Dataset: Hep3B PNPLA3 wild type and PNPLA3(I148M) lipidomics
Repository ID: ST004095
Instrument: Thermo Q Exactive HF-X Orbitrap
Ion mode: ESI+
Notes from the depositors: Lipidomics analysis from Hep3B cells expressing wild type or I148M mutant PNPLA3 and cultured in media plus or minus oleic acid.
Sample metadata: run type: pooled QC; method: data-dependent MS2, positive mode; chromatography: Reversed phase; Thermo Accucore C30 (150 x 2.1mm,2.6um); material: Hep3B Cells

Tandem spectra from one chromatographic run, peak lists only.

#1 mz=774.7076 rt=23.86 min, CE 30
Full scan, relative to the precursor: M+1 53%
strong (>30%): 74.097
medium (5-30%): 384.325
weak (<5%): 62.020 75.014 268.805 302.794 329.909 401.351 446.393 501.360

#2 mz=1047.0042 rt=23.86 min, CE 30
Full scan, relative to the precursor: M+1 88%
strong (>30%): 97.101 208.780 302.795 427.842 538.304 589.918 655.873 698.992 750.341

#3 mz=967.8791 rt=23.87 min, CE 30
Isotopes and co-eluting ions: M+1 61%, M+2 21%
strong (>30%): 210.841 210.854 384.325 386.341
medium (5-30%): 105.070 210.835 210.864 276.133 283.733 302.795 355.299 384.194 401.351 447.912 620.283 710.278 814.673

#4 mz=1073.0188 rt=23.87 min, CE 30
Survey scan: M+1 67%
strong (>30%): 111.075 144.842 190.894 193.112 250.316 262.715 302.799 615.864 711.414 783.958

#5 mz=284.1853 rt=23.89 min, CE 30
strong (>30%): 60.958 115.863 244.249 256.234 256.926

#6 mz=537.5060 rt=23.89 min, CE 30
strong (>30%): 282.279 302.791
medium (5-30%): 65.902 81.070 93.963 143.952 168.927 281.294 299.304 317.803 386.466 451.021 507.983 511.931 530.429 537.499

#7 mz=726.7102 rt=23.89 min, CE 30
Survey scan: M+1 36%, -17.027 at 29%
strong (>30%): 302.787 381.383 384.325 385.328
medium (5-30%): 59.002 105.070 182.816 326.166 347.071 364.356 434.416 608.417

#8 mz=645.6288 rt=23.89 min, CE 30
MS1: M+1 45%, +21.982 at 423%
strong (>30%): 100.112 381.383
medium (5-30%): 211.026 302.795 364.357
weak (<5%): 117.139 123.000 132.176 190.855 197.921 207.756 283.743 302.777 356.329 404.724 486.015 633.380

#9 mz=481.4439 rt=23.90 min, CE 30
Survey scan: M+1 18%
strong (>30%): 86.995 125.090 171.878 256.201 274.150 302.796 375.419 444.148 481.443
medium (5-30%): 53.955

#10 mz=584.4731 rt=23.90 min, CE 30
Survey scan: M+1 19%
strong (>30%): 63.934 86.021 89.060 97.070 103.955 133.086 173.953 238.303 517.557 565.968 567.793

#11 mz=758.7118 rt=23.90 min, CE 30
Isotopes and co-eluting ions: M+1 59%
strong (>30%): 74.097
medium (5-30%): 184.073 299.061 302.786 302.807 359.027 384.325 386.341 477.364 702.998
weak (<5%): 183.943 212.803 270.911 281.993 323.987 375.843 421.138 465.094

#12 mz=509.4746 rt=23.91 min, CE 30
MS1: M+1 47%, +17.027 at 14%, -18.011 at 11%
strong (>30%): 93.037 214.262 302.790 509.472
medium (5-30%): 57.071 61.920 75.013 114.126 163.205 223.198

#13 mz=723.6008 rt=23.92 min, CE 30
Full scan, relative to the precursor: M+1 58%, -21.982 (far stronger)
strong (>30%): 723.600
medium (5-30%): 302.798 495.266 551.326 701.514
weak (<5%): 65.926 107.850 306.711 442.269

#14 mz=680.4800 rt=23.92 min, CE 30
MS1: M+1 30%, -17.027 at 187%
strong (>30%): 159.881 302.791 304.834 333.676 495.265 496.851 548.656 662.195

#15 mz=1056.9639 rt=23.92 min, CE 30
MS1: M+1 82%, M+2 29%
strong (>30%): 74.097 302.784 384.325
medium (5-30%): 80.898 96.978 177.920 239.865 246.254 251.180 259.813 264.702 281.191 301.157 302.803 401.352 452.764 548.018

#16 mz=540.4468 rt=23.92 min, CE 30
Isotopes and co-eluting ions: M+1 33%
strong (>30%): 67.976 89.060 123.111 133.086 137.946 291.739 298.055 299.833 302.787 361.730 523.062 533.702
medium (5-30%): 56.032 353.394 471.276

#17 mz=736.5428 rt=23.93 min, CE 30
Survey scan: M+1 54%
strong (>30%): 74.097 302.788
medium (5-30%): 60.035 81.873 210.223 213.135 241.918 380.121 629.938

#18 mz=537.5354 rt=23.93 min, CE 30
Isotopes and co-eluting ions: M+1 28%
strong (>30%): 282.279
medium (5-30%): 62.009 69.042 85.118 93.037 95.907 100.861 129.952 130.825 213.252 213.265 235.797 299.306 302.789 519.063

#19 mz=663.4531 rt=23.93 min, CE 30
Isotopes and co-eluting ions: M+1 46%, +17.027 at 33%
strong (>30%): 100.112 381.383 495.264
medium (5-30%): 61.994 364.356 397.974 439.202 464.535 645.625
weak (<5%): 62.972 105.931 119.006 129.911 149.094 169.994 193.107 258.212

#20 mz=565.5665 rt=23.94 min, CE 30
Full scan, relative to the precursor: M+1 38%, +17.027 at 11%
strong (>30%): 215.226 282.279 309.326 310.310
medium (5-30%): 55.082 67.058 113.018 188.186 264.800 300.977 367.061 443.081 503.365

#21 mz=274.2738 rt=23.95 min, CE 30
strong (>30%): 274.274
medium (5-30%): 256.177
weak (<5%): 162.996 256.262 270.071

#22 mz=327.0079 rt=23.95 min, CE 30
strong (>30%): 98.984
medium (5-30%): 61.025 65.019 68.099 71.069 82.927 101.128 104.141 207.962 208.775 218.174 275.283 302.787

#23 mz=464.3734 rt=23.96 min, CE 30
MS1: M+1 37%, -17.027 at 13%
strong (>30%): 302.787
medium (5-30%): 71.020 88.001 315.084 316.225 358.893

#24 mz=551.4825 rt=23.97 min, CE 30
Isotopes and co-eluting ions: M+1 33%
strong (>30%): 302.791 495.262
medium (5-30%): 57.071 71.086 81.070 131.890 137.010 152.823 382.713 390.337 495.575

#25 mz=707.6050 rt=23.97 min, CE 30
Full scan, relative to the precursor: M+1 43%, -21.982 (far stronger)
strong (>30%): 302.792 707.606
medium (5-30%): 53.973 247.028 269.704 436.136 530.419 542.672 606.580 673.393

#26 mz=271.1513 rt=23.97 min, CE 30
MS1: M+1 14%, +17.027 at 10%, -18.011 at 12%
strong (>30%): 271.151
medium (5-30%): 59.985 101.974 191.053 211.094 213.950 229.104
weak (<5%): 189.877 221.991

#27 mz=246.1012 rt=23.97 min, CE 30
strong (>30%): 84.960 163.028 213.260
medium (5-30%): 84.919 125.986 133.101 143.996 145.017 169.085 181.039 213.248 215.127

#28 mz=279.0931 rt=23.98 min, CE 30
strong (>30%): 279.093
medium (5-30%): 149.023 219.057
weak (<5%): 57.044 57.071 95.989 106.022 109.101 182.043 239.105 243.171 246.142 247.857

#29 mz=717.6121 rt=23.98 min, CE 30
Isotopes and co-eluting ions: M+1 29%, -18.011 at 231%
strong (>30%): 55.001 97.919 225.122 226.286 242.137 302.796 372.324 384.325 542.074 571.039 588.436 628.152

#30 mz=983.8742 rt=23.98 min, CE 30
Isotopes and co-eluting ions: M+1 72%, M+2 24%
strong (>30%): 384.325 401.352
medium (5-30%): 355.299
weak (<5%): 98.057 105.070 116.964 117.070 122.096 131.080 131.085 143.085 145.101 149.133 160.889 187.148 193.018 275.722 280.185 302.798 367.299 389.238 466.670 665.597 700.828 819.005 920.310

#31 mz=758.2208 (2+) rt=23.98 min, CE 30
strong (>30%): 113.533 143.681 184.073 214.601 214.611 218.482 259.805 286.275 294.971 298.029 299.061 302.786 302.804 355.069 359.028 384.326 559.532 576.816 1354.793 1408.425

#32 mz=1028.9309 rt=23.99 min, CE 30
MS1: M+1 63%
strong (>30%): 302.786 384.325 401.352
medium (5-30%): 112.130 199.175 255.255 266.859 281.072 312.794 355.300 360.733 372.110 385.328 611.153 638.382 704.063 777.620

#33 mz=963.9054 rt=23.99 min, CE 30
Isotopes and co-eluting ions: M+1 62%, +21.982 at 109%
strong (>30%): 381.383 645.627
medium (5-30%): 100.112 136.057 184.856 213.192 213.205 224.140 302.785 357.337 357.890 359.059 364.356 809.984 942.866

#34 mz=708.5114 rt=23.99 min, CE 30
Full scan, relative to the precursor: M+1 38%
strong (>30%): 149.941 290.740 302.784 495.265 551.328 570.101
medium (5-30%): 256.834 302.774 302.801 442.670 649.003

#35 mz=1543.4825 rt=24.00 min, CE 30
strong (>30%): 147.116 302.782 302.802 369.351
medium (5-30%): 141.417 151.450 161.132 164.535 175.148 199.595 263.974 275.940 374.204 402.914 569.023 697.201 818.227 896.683 899.489

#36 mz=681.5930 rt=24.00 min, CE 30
strong (>30%): 381.383
medium (5-30%): 100.112 364.357 645.628
weak (<5%): 61.986 76.973 105.070 122.097 215.149 215.160 230.793 287.349 384.325

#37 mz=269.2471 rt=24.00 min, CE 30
strong (>30%): 57.071 61.949 69.070 95.086 123.117 135.117 149.133 184.791 228.232 251.202 269.246

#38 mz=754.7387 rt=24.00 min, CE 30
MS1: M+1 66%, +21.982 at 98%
strong (>30%): 74.097 78.908 101.002 302.788 354.891 372.693 381.384 437.334 454.481 580.901 645.627 691.669 743.657
medium (5-30%): 107.985

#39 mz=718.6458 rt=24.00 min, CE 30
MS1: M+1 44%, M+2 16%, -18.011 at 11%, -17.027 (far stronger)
strong (>30%): 214.124 384.324 401.352
medium (5-30%): 62.044 65.028 71.970 175.215 222.169 250.064 295.966 408.139 473.746 543.925 564.006 564.604

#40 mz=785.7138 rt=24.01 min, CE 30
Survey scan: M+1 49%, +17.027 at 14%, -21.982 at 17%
strong (>30%): 79.891 98.970 107.911 135.123 136.999 139.075 142.057 171.980 302.802 334.401 576.744 587.625 595.442 688.155

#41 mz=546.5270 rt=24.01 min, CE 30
strong (>30%): 54.966 63.941 97.102 107.049 133.065 197.096 224.262 302.783 511.485

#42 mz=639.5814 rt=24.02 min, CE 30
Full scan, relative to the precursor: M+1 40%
strong (>30%): 105.070 302.791 358.310
medium (5-30%): 93.915 103.973 131.065 149.192 159.889 430.468 537.206 565.265

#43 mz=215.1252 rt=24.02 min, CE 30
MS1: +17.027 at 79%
strong (>30%): 215.125
medium (5-30%): 80.013 95.085 99.042 109.101 137.059 155.070 155.106 169.085

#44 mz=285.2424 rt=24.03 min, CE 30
strong (>30%): 72.009 82.036 243.084 243.195

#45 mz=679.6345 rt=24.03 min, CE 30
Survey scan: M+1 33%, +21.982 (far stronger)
strong (>30%): 60.067 62.010 155.086 213.134 213.146 219.892 302.787 381.383 393.030 397.379 605.151 616.930 626.061
medium (5-30%): 74.017 173.161 459.665 551.942

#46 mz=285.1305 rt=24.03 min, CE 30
strong (>30%): 102.878 165.813 213.125 213.142 223.008 239.059 243.084 285.130
medium (5-30%): 149.899

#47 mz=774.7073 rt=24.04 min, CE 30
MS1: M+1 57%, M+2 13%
strong (>30%): 74.097
medium (5-30%): 302.779 302.801 384.326 401.352 705.599
weak (<5%): 56.930 65.990 104.993 127.939 132.872 159.875 185.857 288.877 291.700 292.037 401.758 407.140 600.042

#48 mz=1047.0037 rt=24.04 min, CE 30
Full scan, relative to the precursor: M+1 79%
strong (>30%): 81.949 83.086 95.086 97.102 109.102 173.871 276.804 302.800 391.992 497.436 577.735 619.651 667.737 668.090 703.066 962.463
medium (5-30%): 185.163

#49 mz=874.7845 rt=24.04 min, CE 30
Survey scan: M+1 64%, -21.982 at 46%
strong (>30%): 287.027 302.799 534.266 700.526 702.292
medium (5-30%): 83.086 310.280 317.708 658.921 704.903 786.455 814.832

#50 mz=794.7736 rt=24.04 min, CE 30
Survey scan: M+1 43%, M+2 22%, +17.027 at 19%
strong (>30%): 302.790
medium (5-30%): 92.003 111.874 439.221 632.168 653.973 688.204 718.438 718.535

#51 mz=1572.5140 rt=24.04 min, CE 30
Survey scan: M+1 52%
strong (>30%): 214.608 302.772 302.797
medium (5-30%): 125.794 135.095 136.260 302.725 381.274 388.770 561.964 711.220 718.567 718.672 786.537 825.158 1214.047
